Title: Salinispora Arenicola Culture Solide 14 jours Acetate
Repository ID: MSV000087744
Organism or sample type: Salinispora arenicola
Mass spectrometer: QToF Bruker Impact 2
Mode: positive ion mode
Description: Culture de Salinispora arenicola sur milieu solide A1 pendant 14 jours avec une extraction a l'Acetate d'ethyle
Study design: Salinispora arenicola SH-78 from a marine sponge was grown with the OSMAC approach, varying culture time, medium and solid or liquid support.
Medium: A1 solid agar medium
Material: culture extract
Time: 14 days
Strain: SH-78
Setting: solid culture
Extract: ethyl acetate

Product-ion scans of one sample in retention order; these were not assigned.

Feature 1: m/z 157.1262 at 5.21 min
No.	Product m/z	rel. int.
1	55.055	16
2	55.935	22
3	57.070	100
4	58.073	7
5	70.067	12
6	72.937	15
7	83.049	24
8	85.066	22
9	90.947	26
10	91.055	20
11	97.008	56
12	97.065	25
13	101.059	11
14	108.958	27
15	123.956	6
16	125.002	34
17	125.961	15
18	126.969	17
19	131.118	25
20	146.962	16
21	153.956	20
22	157.124	17

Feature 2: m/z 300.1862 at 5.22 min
No.	Product m/z	rel. int.
1	55.054	8
2	69.070	11
3	96.081	31
4	114.091	100
5	115.095	6
6	212.128	7
7	282.169	11

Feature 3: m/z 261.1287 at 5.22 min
No.	Product m/z	rel. int.
1	68.049	39
2	86.060	37
3	91.054	6
4	103.054	10
5	120.081	100
6	121.084	7
7	160.112	6
8	170.069	11
9	170.097	4
10	187.123	16
11	215.118	22
12	233.128	6

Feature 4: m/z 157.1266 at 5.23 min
No.	Product m/z	rel. int.
1	55.054	8
2	55.934	10
3	57.070	100
4	69.072	6
5	72.937	14
6	83.050	28
7	85.065	27
8	90.947	16
9	91.054	10
10	97.007	41
11	97.065	14
12	101.060	11
13	108.960	33
14	115.078	7
15	125.004	13
16	125.962	16
17	126.969	15
18	130.065	12
19	131.119	17
20	146.967	6
21	153.956	10
22	155.086	16

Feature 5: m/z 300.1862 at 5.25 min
No.	Product m/z	rel. int.
1	55.054	12
2	69.070	16
3	96.081	40
4	114.091	100
5	115.095	7
6	212.128	8
7	282.170	14

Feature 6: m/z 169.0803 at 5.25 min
No.	Product m/z	rel. int.
1	115.054	100
2	116.056	8
3	141.057	6
4	142.065	7

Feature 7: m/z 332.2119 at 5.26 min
No.	Product m/z	rel. int.
1	96.081	30
2	114.091	100
3	115.094	6
4	226.147	6
5	244.153	9

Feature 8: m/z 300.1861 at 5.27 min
No.	Product m/z	rel. int.
1	55.054	13
2	69.070	18
3	96.081	39
4	114.091	100
5	115.095	7
6	194.118	4
7	212.128	9
8	282.170	12

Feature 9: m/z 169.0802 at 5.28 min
No.	Product m/z	rel. int.
1	115.054	100
2	116.057	8
3	141.057	6
4	142.065	11

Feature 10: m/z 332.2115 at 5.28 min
No.	Product m/z	rel. int.
1	55.054	5
2	96.081	29
3	114.091	100
4	115.096	6
5	226.145	7
6	244.154	13
7	332.208	52

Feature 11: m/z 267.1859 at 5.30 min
No.	Product m/z	rel. int.
1	45.034	100
2	46.037	5
3	59.049	23
4	60.053	6
5	77.039	6
6	84.084	9
7	87.044	12
8	89.060	71
9	91.054	7
10	95.087	5
11	103.075	31
12	107.073	11
13	117.071	6
14	129.071	5
15	130.065	8
16	133.086	18
17	147.103	13
18	151.070	6
19	207.063	6
20	209.129	6
21	213.122	7
22	225.157	6

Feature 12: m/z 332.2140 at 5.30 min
No.	Product m/z	rel. int.
1	55.055	5
2	96.080	30
3	114.091	100
4	115.095	6
5	226.145	8
6	244.156	12

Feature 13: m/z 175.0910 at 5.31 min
No.	Product m/z	rel. int.
1	103.054	14
2	130.065	100
3	131.068	10

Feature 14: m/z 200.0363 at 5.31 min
No.	Product m/z	rel. int.
1	55.055	18
2	55.935	24
3	72.080	30
4	90.947	30
5	97.006	21
6	100.075	19
7	105.035	18
8	106.993	14
9	108.958	58
10	112.075	20
11	117.934	14
12	125.961	25
13	126.127	30
14	128.950	43
15	131.975	17
16	135.945	16
17	146.961	100
18	149.985	17
19	153.955	61
20	153.966	23
21	158.959	15
22	176.972	40

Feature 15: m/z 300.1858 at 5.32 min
No.	Product m/z	rel. int.
1	55.054	14
2	69.070	17
3	96.081	38
4	114.091	100
5	115.095	7
6	194.118	8
7	212.129	12
8	230.139	4
9	282.170	8

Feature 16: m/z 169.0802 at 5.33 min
No.	Product m/z	rel. int.
1	115.054	100
2	116.058	9
3	141.056	8
4	142.065	11

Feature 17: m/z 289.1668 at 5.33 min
No.	Product m/z	rel. int.
1	55.054	17
2	82.069	8
3	96.080	19
4	112.077	11
5	113.105	8
6	116.052	10
7	127.077	14
8	130.065	31
9	131.076	8
10	146.060	23
11	146.114	12
12	148.082	12
13	172.085	11
14	188.993	9
15	199.077	11
16	214.107	8
17	224.034	10
18	235.087	12
19	245.825	10
20	254.131	9
21	269.741	18
22	287.139	100

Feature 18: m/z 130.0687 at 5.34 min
No.	Product m/z	rel. int.
1	51.023	9
2	53.039	8
3	55.934	6
4	63.022	1
5	71.929	2
6	77.038	10
7	81.034	2
8	82.064	1
9	83.070	1
10	84.080	1
11	86.097	2
12	88.076	2
13	95.049	7
14	97.007	10
15	102.047	4
16	103.055	26
17	103.948	1
18	104.056	3
19	105.046	6
20	125.961	1
21	128.050	4
22	130.065	100

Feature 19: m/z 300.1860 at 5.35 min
No.	Product m/z	rel. int.
1	55.054	17
2	69.070	24
3	96.081	41
4	114.092	100
5	115.095	7
6	194.117	5
7	212.128	9
8	282.170	7

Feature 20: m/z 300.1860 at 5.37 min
No.	Product m/z	rel. int.
1	55.054	19
2	69.070	27
3	96.081	42
4	114.092	100
5	115.095	7
6	212.128	6
7	282.169	6

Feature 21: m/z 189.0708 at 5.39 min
No.	Product m/z	rel. int.
1	89.038	45
2	92.049	5
3	116.049	100
4	117.053	6
5	128.049	11
6	130.064	9
7	132.044	5
8	134.061	5
9	144.044	34
10	153.957	4
11	172.039	46
12	173.042	5

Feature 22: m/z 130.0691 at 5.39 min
No.	Product m/z	rel. int.
1	45.033	17
2	51.023	24
3	53.038	32
4	55.017	7
5	55.934	13
6	56.051	7
7	70.066	5
8	75.023	5
9	77.038	42
10	86.097	15
11	88.009	7
12	88.076	12
13	95.049	27
14	97.007	39
15	102.047	14
16	103.054	100
17	104.059	11
18	105.044	36
19	108.915	5
20	125.006	6
21	128.049	29
22	128.062	7

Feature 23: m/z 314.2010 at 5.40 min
No.	Product m/z	rel. int.
1	55.054	4
2	69.069	5
3	96.081	38
4	114.091	100
5	115.095	7
6	212.126	10
7	230.138	10
8	253.145	5

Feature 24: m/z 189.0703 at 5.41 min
No.	Product m/z	rel. int.
1	89.038	50
2	92.050	5
3	103.022	5
4	103.055	5
5	108.959	5
6	116.049	100
7	116.966	6
8	117.054	6
9	120.047	4
10	120.079	6
11	128.050	13
12	130.066	9
13	134.060	9
14	144.044	34
15	156.013	6
16	170.065	5
17	172.040	43
18	173.045	6

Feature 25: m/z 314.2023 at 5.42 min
No.	Product m/z	rel. int.
1	96.081	34
2	114.091	100
3	115.095	6
4	212.127	10
5	230.138	8

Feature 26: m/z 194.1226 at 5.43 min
No.	Product m/z	rel. int.
1	53.038	5
2	77.039	5
3	91.054	14
4	93.070	11
5	103.054	29
6	121.064	100
7	122.069	9

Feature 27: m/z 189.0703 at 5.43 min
No.	Product m/z	rel. int.
1	55.055	5
2	89.039	86
3	91.054	8
4	103.053	12
5	108.959	6
6	111.047	12
7	116.049	100
8	116.965	6
9	117.053	16
10	120.082	15
11	128.050	27
12	130.065	13
13	132.046	10
14	132.065	5
15	134.060	15
16	136.048	5
17	144.045	45
18	156.013	7
19	163.091	6
20	172.039	53
21	173.042	9
22	187.084	5

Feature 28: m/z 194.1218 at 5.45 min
No.	Product m/z	rel. int.
1	53.039	6
2	77.038	4
3	91.054	13
4	93.070	10
5	103.054	20
6	121.065	100
7	122.068	6

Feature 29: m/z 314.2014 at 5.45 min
No.	Product m/z	rel. int.
1	55.054	6
2	96.080	36
3	114.091	100
4	115.094	5
5	212.128	9
6	230.142	6

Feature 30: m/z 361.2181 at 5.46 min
No.	Product m/z	rel. int.
1	96.081	21
2	114.091	100
3	115.094	5
4	142.086	21
5	220.134	13
6	333.051	8
7	361.216	7

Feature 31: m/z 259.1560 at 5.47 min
No.	Product m/z	rel. int.
1	68.049	4
2	86.060	34
3	103.055	9
4	114.055	17
5	120.081	100
6	170.069	23
7	233.126	6

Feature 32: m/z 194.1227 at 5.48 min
No.	Product m/z	rel. int.
1	53.039	5
2	77.039	4
3	91.054	16
4	93.070	10
5	95.048	4
6	103.054	25
7	121.064	100
8	122.068	6

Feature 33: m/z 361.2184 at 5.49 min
No.	Product m/z	rel. int.
1	55.054	4
2	96.081	32
3	114.092	100
4	115.095	10
5	142.087	20
6	220.134	15
7	333.054	27
8	334.057	4

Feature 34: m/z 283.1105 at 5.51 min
No.	Product m/z	rel. int.
1	45.034	23
2	84.081	50
3	85.040	16
4	86.098	28
5	87.044	57
6	91.054	16
7	95.085	22
8	112.075	30
9	126.091	29
10	141.102	35
11	149.130	17
12	150.054	23
13	151.044	20
14	152.142	16
15	171.089	19
16	197.163	21
17	225.159	100
18	239.070	19
19	242.184	53
20	247.024	19
21	264.114	26
22	265.127	23

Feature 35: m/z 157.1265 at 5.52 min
No.	Product m/z	rel. int.
1	55.055	10
2	55.934	17
3	57.070	100
4	58.073	8
5	83.048	16
6	85.064	24
7	89.938	7
8	90.947	11
9	91.055	7
10	93.070	7
11	97.008	35
12	108.958	26
13	125.003	19
14	125.962	11
15	126.968	7
16	130.072	8
17	131.119	19
18	146.962	11
19	146.970	7
20	153.955	8
21	153.963	8
22	155.082	10

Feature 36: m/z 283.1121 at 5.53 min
No.	Product m/z	rel. int.
1	55.054	10
2	70.064	10
3	84.080	52
4	86.096	20
5	91.055	8
6	112.074	13
7	113.035	11
8	113.108	16
9	126.089	14
10	141.103	13
11	152.141	15
12	169.080	9
13	170.104	10
14	181.014	8
15	197.164	23
16	225.161	100
17	226.169	8
18	242.188	52
19	264.115	8
20	264.131	8
21	267.072	9
22	283.114	28

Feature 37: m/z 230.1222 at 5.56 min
No.	Product m/z	rel. int.
1	91.054	100
2	92.057	8
3	194.099	11
4	212.107	38
5	213.109	5
6	230.122	7

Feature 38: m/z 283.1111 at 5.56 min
No.	Product m/z	rel. int.
1	83.088	27
2	84.081	45
3	86.096	30
4	96.082	35
5	111.080	28
6	112.075	100
7	114.091	37
8	124.078	34
9	130.064	59
10	130.078	31
11	141.100	60
12	152.139	42
13	158.072	30
14	175.115	28
15	185.077	45
16	211.153	33
17	211.165	38
18	225.159	97
19	242.185	68
20	247.027	36
21	281.142	33
22	281.156	29

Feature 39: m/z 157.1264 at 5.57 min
No.	Product m/z	rel. int.
1	55.934	44
2	57.070	77
3	70.064	17
4	72.937	16
5	79.053	14
6	82.064	21
7	85.065	15
8	90.947	47
9	94.076	12
10	97.009	100
11	108.959	73
12	125.003	50
13	125.960	34
14	126.969	22
15	129.069	13
16	131.117	64
17	131.973	21
18	139.112	13
19	146.961	23
20	153.958	17
21	155.081	27
22	157.123	18

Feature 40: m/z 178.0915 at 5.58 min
No.	Product m/z	rel. int.
1	77.039	7
2	86.098	5
3	91.054	100
4	92.059	4
5	93.070	6
6	103.054	23
7	105.069	13
8	115.054	6
9	117.059	7
10	118.065	87
11	119.049	19
12	119.067	10
13	121.065	34
14	125.003	6
15	130.066	6
16	132.044	4
17	132.080	5
18	133.064	20
19	136.075	36
20	137.080	8
21	160.073	4

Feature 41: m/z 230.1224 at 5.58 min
No.	Product m/z	rel. int.
1	91.054	100
2	92.057	7
3	117.074	4
4	134.059	4
5	146.965	4
6	181.956	8
7	194.099	11
8	195.104	6
9	204.974	4
10	212.108	48
11	213.111	9

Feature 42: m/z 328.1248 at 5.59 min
No.	Product m/z	rel. int.
1	84.045	9
2	98.984	32
3	107.083	8
4	114.090	9
5	125.023	15
6	130.088	9
7	136.062	45
8	143.077	7
9	146.060	42
10	147.063	9
11	174.055	79
12	175.063	100
13	176.067	20
14	186.091	27
15	198.128	9
16	254.001	11
17	254.077	9
18	259.004	8
19	272.006	9
20	284.155	8
21	326.202	10
22	328.121	46

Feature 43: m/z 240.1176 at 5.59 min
No.	Product m/z	rel. int.
1	93.060	4
2	95.084	6
3	121.068	4
4	145.066	4
5	154.065	28
6	155.066	6
7	169.078	10
8	181.076	100
9	182.079	9
10	198.104	9

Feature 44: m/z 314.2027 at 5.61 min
No.	Product m/z	rel. int.
1	55.054	7
2	69.070	7
3	96.081	33
4	114.091	100
5	115.094	6
6	212.129	10

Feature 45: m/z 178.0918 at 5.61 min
No.	Product m/z	rel. int.
1	77.038	5
2	91.054	97
3	92.057	7
4	93.073	5
5	103.054	15
6	105.070	14
7	115.053	6
8	117.057	12
9	118.065	100
10	119.050	17
11	119.069	5
12	121.065	26
13	132.081	5
14	133.062	4
15	133.074	7
16	136.076	48
17	142.069	5
18	151.122	6
19	160.076	5
20	166.031	5
21	178.090	5

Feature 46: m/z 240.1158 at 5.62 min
No.	Product m/z	rel. int.
1	69.070	5
2	91.056	9
3	96.080	5
4	105.068	5
5	108.081	5
6	141.106	5
7	154.067	21
8	168.140	4
9	169.077	39
10	170.081	7
11	181.076	100
12	182.079	12
13	182.102	4
14	193.172	6
15	198.130	4
16	240.112	15

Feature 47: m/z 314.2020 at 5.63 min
No.	Product m/z	rel. int.
1	55.054	7
2	69.070	8
3	96.081	34
4	114.091	100
5	115.095	6
6	212.128	10

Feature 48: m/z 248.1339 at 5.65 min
No.	Product m/z	rel. int.
1	55.054	7
2	69.070	11
3	70.065	4
4	71.049	5
5	79.054	9
6	91.055	11
7	96.081	34
8	97.065	6
9	105.034	19
10	106.065	9
11	114.091	11
12	118.065	4
13	134.060	11
14	162.092	5
15	174.092	7
16	184.112	6
17	202.123	13
18	204.102	5
19	230.117	100
20	231.120	15

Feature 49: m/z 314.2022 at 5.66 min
No.	Product m/z	rel. int.
1	55.054	5
2	69.070	6
3	96.081	29
4	114.091	100
5	115.095	6
6	212.128	11

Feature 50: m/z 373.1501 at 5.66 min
No.	Product m/z	rel. int.
1	97.066	9
2	98.026	10
3	98.058	13
4	132.083	10
5	139.089	12
6	161.073	10
7	183.058	12
8	186.112	31
9	211.143	23
10	212.133	11
11	297.166	10
12	303.101	11
13	313.119	100
14	313.161	9
15	314.128	19
16	328.132	14
17	344.073	15
18	355.182	12
19	356.180	11
20	371.155	10
21	371.176	9
22	371.258	9

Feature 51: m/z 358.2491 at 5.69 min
No.	Product m/z	rel. int.
1	45.033	47
2	59.049	6
3	87.043	11
4	89.060	100
5	107.071	11
6	131.079	9
7	133.086	89
8	134.089	13
9	136.087	6
10	147.101	18
11	172.101	9
12	177.113	45
13	189.985	7
14	191.126	7
15	195.118	8
16	234.005	6
17	239.149	16
18	283.186	7
19	321.081	6
20	337.100	8
21	341.216	16
22	342.220	9

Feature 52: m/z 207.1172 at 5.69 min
No.	Product m/z	rel. int.
1	55.054	8
2	82.064	27
3	91.053	7
4	100.077	5
5	105.036	11
6	114.089	5
7	117.056	7
8	118.068	8
9	121.075	13
10	132.046	8
11	132.068	5
12	132.082	10
13	133.083	7
14	135.092	5
15	139.087	11
16	149.107	17
17	151.123	12
18	160.076	9
19	170.067	6
20	179.117	100
21	180.120	11
22	207.114	20

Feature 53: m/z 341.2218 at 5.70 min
No.	Product m/z	rel. int.
1	45.034	56
2	63.088	12
3	87.045	13
4	89.059	100
5	96.081	14
6	133.086	61
7	134.088	14
8	135.089	13
9	137.049	20
10	147.104	18
11	153.101	13
12	177.113	45
13	181.137	12
14	181.164	19
15	211.143	18
16	239.148	17
17	294.128	16
18	300.173	13
19	323.163	14
20	324.214	15
21	339.128	14
22	339.201	23

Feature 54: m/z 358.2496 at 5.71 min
No.	Product m/z	rel. int.
1	45.034	32
2	85.914	6
3	87.044	9
4	89.060	89
5	103.075	9
6	114.092	9
7	133.086	100
8	134.090	8
9	138.131	7
10	147.101	14
11	172.102	9
12	177.112	25
13	178.120	7
14	191.129	11
15	195.123	12
16	211.150	8
17	231.012	6
18	235.159	10
19	239.147	7
20	337.092	9
21	341.216	18
22	343.225	7

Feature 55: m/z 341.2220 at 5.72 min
No.	Product m/z	rel. int.
1	45.034	43
2	86.095	20
3	89.059	100
4	96.080	18
5	105.033	26
6	107.068	20
7	114.092	18
8	133.085	91
9	136.063	20
10	137.045	35
11	137.059	17
12	147.102	26
13	195.193	16
14	211.143	57
15	212.152	16
16	226.020	18
17	233.165	21
18	237.081	26
19	240.149	18
20	319.069	18
21	323.142	20
22	339.202	18

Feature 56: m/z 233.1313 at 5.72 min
No.	Product m/z	rel. int.
1	91.054	70
2	95.088	35
3	98.097	42
4	105.034	100
5	110.064	30
6	111.080	35
7	113.028	47
8	123.081	32
9	145.066	41
10	147.049	42
11	147.059	40
12	160.073	58
13	169.071	42
14	172.126	47
15	200.051	38
16	202.970	36
17	203.947	32
18	213.072	43
19	216.068	55
20	231.070	31
21	231.115	44
22	233.129	29

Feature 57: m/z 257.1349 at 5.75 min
No.	Product m/z	rel. int.
1	91.056	13
2	96.079	13
3	105.034	100
4	109.040	15
5	114.091	11
6	114.844	14
7	115.094	12
8	123.113	13
9	133.076	17
10	137.071	62
11	170.067	11
12	179.082	14
13	181.097	11
14	185.078	20
15	194.079	11
16	197.090	31
17	197.105	22
18	212.077	12
19	238.091	17
20	238.102	17
21	239.118	24
22	255.110	11

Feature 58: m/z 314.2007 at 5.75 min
No.	Product m/z	rel. int.
1	55.054	5
2	69.070	6
3	96.080	29
4	114.091	100
5	115.095	5
6	212.127	13
7	314.196	53

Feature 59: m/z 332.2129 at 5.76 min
No.	Product m/z	rel. int.
1	55.055	6
2	96.081	28
3	114.091	100
4	115.095	6
5	226.143	19
6	244.155	16

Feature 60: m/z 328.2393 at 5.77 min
No.	Product m/z	rel. int.
1	45.034	50
2	59.049	16
3	85.066	5
4	87.045	6
5	89.060	100
6	96.081	7
7	98.984	14
8	103.075	24
9	107.072	14
10	114.093	8
11	114.100	5
12	133.086	63
13	134.089	7
14	147.101	26
15	174.059	4
16	177.112	11
17	191.128	14
18	195.121	5
19	209.137	7
20	212.132	5
21	253.171	6
22	311.206	18

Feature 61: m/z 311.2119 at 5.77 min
No.	Product m/z	rel. int.
1	45.033	16
2	89.059	19
3	96.080	31
4	103.075	5
5	114.091	100
6	133.086	9
7	212.127	10

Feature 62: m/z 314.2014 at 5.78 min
No.	Product m/z	rel. int.
1	55.054	7
2	69.070	7
3	96.080	30
4	114.091	100
5	115.095	6
6	212.128	9

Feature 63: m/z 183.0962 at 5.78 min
No.	Product m/z	rel. int.
1	115.054	100
2	116.057	8
3	141.057	6
4	142.064	5
5	164.016	5
6	168.068	13
7	181.076	4
